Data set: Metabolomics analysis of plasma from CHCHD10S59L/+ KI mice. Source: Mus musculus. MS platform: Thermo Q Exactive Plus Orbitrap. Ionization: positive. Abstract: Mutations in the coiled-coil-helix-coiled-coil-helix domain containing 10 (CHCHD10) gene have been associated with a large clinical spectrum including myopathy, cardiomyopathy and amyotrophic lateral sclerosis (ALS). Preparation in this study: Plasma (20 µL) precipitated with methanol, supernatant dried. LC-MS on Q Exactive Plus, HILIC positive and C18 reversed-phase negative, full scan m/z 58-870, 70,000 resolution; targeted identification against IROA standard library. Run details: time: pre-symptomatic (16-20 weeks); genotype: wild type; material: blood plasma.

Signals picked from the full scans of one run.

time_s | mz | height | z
712 | 134.045 | 5.7e6 | -
713 | 88.040 | 5.4e6 | 1
713 | 205.083 | 5.6e6 | 1
716 | 104.108 | 5.0e6 | 1
716 | 132.077 | 3.6e6 | 1
716 | 162.113 | 3.7e6 | 1
721 | 412.211 | 2.1e7 | 1
721 | 476.798 | 9.9e6 | 2
722 | 428.206 | 9.5e6 | -
723 | 104.108 | 4.4e6 | 1
726 | 276.120 | 1.4e7 | 1
729 | 104.108 | 4.8e6 | 1
735 | 462.782 | 2.1e7 | 2
736 | 104.108 | 4.1e6 | 1
746 | 248.114 | 4.0e6 | 1
746 | 205.083 | 1.5e7 | 1
746 | 148.043 | 1.4e7 | 1
747 | 104.108 | 4.1e6 | 1
748 | 398.195 | 6.9e6 | -
748 | 191.103 | 9.4e6 | 1
748 | 177.087 | 4.1e6 | -
750 | 235.093 | 4.5e8 | 1
750 | 102.056 | 5.0e6 | -
750 | 236.090 | 3.5e6 | -
751 | 160.061 | 6.6e6 | 1
752 | 189.087 | 1.2e7 | -
752 | 288.005 | 5.3e6 | 1
755 | 427.742 | 5.6e6 | -
758 | 448.766 | 5.3e6 | 2
761 | 265.113 | 1.6e7 | 1
761 | 122.072 | 8.0e6 | -
761 | 144.048 | 3.7e6 | -
763 | 230.151 | 7.3e6 | 1
767 | 434.750 | 7.0e6 | 2
769 | 427.742 | 9.0e6 | 2
772 | 328.153 | 3.9e6 | 1
779 | 249.109 | 1.1e7 | 1
781 | 288.156 | 2.0e7 | 1
786 | 104.108 | 4.0e6 | -
786 | 157.170 | 1.1e7 | 1
792 | 400.211 | 3.9e6 | 1
793 | 219.098 | 5.0e7 | 1
793 | 130.050 | 7.2e6 | 1
794 | 104.108 | 4.0e6 | 1
799 | 355.012 | 4.8e6 | -
799 | 156.077 | 7.9e7 | -
800 | 110.072 | 3.1e7 | 1
800 | 157.080 | 5.4e6 | -
803 | 332.146 | 1.5e7 | 1
803 | 273.109 | 6.8e6 | 1
805 | 384.179 | 4.2e6 | -
807 | 263.088 | 1.2e7 | -
813 | 372.143 | 1.4e7 | 1
815 | 175.119 | 1.6e8 | 1
818 | 288.156 | 2.7e7 | 1
818 | 349.019 | 7.9e6 | 1
827 | 358.127 | 1.0e7 | 1
833 | 147.113 | 9.4e6 | -
833 | 116.071 | 4.7e6 | -
834 | 356.148 | 2.3e7 | -
835 | 217.083 | 4.0e6 | -
836 | 249.109 | 5.5e6 | 1
836 | 235.093 | 1.4e8 | 1
836 | 189.087 | 6.4e6 | 1
837 | 102.055 | 3.7e6 | -
838 | 102.055 | 4.9e6 | -
838 | 132.066 | 2.9e7 | -
838 | 346.010 | 1.2e7 | 1
839 | 293.226 | 3.8e6 | -
841 | 132.066 | 5.0e7 | -
841 | 102.055 | 8.4e6 | -
841 | 292.968 | 7.6e6 | -
841 | 638.103 | 4.2e6 | 1
841 | 86.061 | 4.3e6 | -
842 | 132.066 | 5.7e7 | 1
844 | 132.066 | 6.9e7 | -
844 | 88.040 | 3.8e6 | -
845 | 86.061 | 6.0e6 | -
845 | 114.055 | 9.8e6 | -
845 | 296.106 | 1.1e7 | -
846 | 133.069 | 4.1e6 | -
847 | 293.231 | 1.1e7 | 1
847 | 88.040 | 3.6e6 | -
847 | 86.061 | 6.3e6 | -
847 | 102.055 | 1.1e7 | -
848 | 295.103 | 1.0e8 | -
849 | 88.040 | 4.3e6 | -
849 | 160.061 | 2.3e8 | 1
849 | 132.066 | 7.8e7 | -
849 | 247.093 | 2.6e7 | -
849 | 293.099 | 5.7e9 | 1
849 | 86.061 | 5.6e6 | -
850 | 102.055 | 1.0e7 | -
851 | 292.966 | 8.6e6 | -
851 | 132.066 | 5.8e7 | -
851 | 102.055 | 9.3e6 | -
853 | 132.066 | 4.6e7 | -
853 | 293.232 | 8.0e6 | 1
853 | 102.055 | 7.4e6 | 1
853 | 110.072 | 5.5e6 | -
853 | 638.103 | 6.3e6 | 1
854 | 607.160 | 9.9e6 | 1
855 | 292.963 | 3.5e6 | -
856 | 623.138 | 7.0e6 | 1
856 | 315.068 | 1.5e7 | 1
857 | 110.072 | 1.1e7 | -
857 | 151.036 | 4.8e6 | -
857 | 315.081 | 3.2e7 | 1
857 | 156.077 | 2.5e7 | 1
857 | 331.055 | 6.6e6 | 1
858 | 175.119 | 4.6e7 | 1
858 | 288.156 | 2.2e7 | 1
859 | 342.132 | 5.4e6 | 1
861 | 132.066 | 6.2e6 | -
866 | 346.011 | 3.9e7 | 1
866 | 302.020 | 5.8e6 | 1
866 | 132.066 | 4.9e6 | -
867 | 235.093 | 1.2e8 | 1
867 | 217.083 | 5.3e6 | 1
868 | 126.103 | 6.0e6 | 1
869 | 109.077 | 4.4e6 | -
872 | 240.100 | 8.0e6 | 1
874 | 146.082 | 4.6e6 | -
878 | 309.166 | 3.7e6 | -
879 | 116.071 | 2.3e7 | 1
879 | 115.087 | 5.6e6 | 1
879 | 133.098 | 1.8e7 | 1
879 | 70.066 | 5.5e6 | 1
880 | 350.157 | 6.6e6 | 1
888 | 203.151 | 1.4e7 | 1
888 | 189.088 | 9.9e6 | -
894 | 147.113 | 2.0e8 | 1
894 | 130.087 | 9.2e7 | 1
894 | 84.082 | 2.5e7 | 1
894 | 129.103 | 4.2e6 | 1
899 | 427.097 | 6.0e6 | -
900 | 170.093 | 8.0e7 | -
900 | 124.087 | 1.9e7 | 1
900 | 171.096 | 5.9e6 | 1
901 | 235.093 | 5.2e7 | 1
907 | 203.151 | 3.8e7 | 1
908 | 309.166 | 8.8e6 | -
913 | 116.071 | 1.3e7 | -
914 | 192.106 | 5.7e6 | 1
914 | 173.093 | 3.6e6 | -
916 | 191.139 | 8.2e6 | 1
921 | 124.087 | 3.6e6 | -
922 | 187.072 | 1.2e7 | -
925 | 191.103 | 7.3e7 | -
925 | 102.056 | 1.6e7 | 1
925 | 159.077 | 3.6e6 | 1
925 | 177.087 | 1.5e8 | 1
931 | 132.066 | 4.0e6 | -
934 | 132.066 | 4.9e6 | -
936 | 189.088 | 1.3e7 | -
936 | 132.066 | 4.9e6 | -
937 | 161.129 | 3.7e7 | 1
939 | 132.066 | 5.0e6 | -
941 | 132.066 | 5.5e6 | -
944 | 132.066 | 5.6e6 | -
946 | 185.024 | 3.6e6 | -
949 | 295.103 | 8.9e6 | -
949 | 623.138 | 5.9e6 | 1
949 | 293.099 | 5.3e8 | 1
949 | 331.046 | 6.7e7 | 1
949 | 160.061 | 2.2e7 | 1
949 | 661.085 | 4.6e6 | -
949 | 208.040 | 4.1e6 | 1
950 | 167.013 | 3.5e7 | 1
950 | 125.987 | 3.1e7 | -
950 | 143.997 | 7.2e6 | -
951 | 84.960 | 1.4e7 | -
952 | 346.010 | 1.4e7 | 1
954 | 132.066 | 5.5e6 | -
956 | 132.066 | 4.9e6 | -
956 | 170.093 | 2.5e7 | 1
961 | 315.081 | 1.4e7 | -
964 | 147.113 | 1.5e7 | 1
981 | 188.176 | 4.4e6 | 1
986 | 515.214 | 1.7e7 | 1
986 | 258.111 | 5.5e8 | 1
986 | 104.108 | 1.8e7 | 1
994 | 154.134 | 5.0e6 | 1
994 | 198.124 | 1.4e7 | 1
1002 | 343.666 | 1.8e7 | 2
1005 | 315.081 | 7.8e6 | -
1024 | 184.074 | 2.9e7 | 1
1028 | 175.145 | 1.5e7 | 1
1062 | 241.130 | 3.5e6 | 1
1064 | 315.635 | 9.0e6 | 2
1066 | 246.182 | 5.2e6 | 1
1067 | 308.627 | 6.5e6 | 2
1067 | 228.098 | 4.0e6 | 1
1070 | 242.643 | 5.1e6 | 2
1071 | 346.010 | 1.2e7 | 1
1074 | 189.160 | 9.1e7 | 1
1074 | 242.114 | 2.8e7 | 1
1077 | 293.099 | 3.1e7 | 1
1079 | 235.093 | 2.9e7 | 1
1092 | 286.104 | 6.3e6 | -
1103 | 141.959 | 8.4e6 | 1
1103 | 159.970 | 3.8e6 | 1
1103 | 182.986 | 6.9e6 | 1
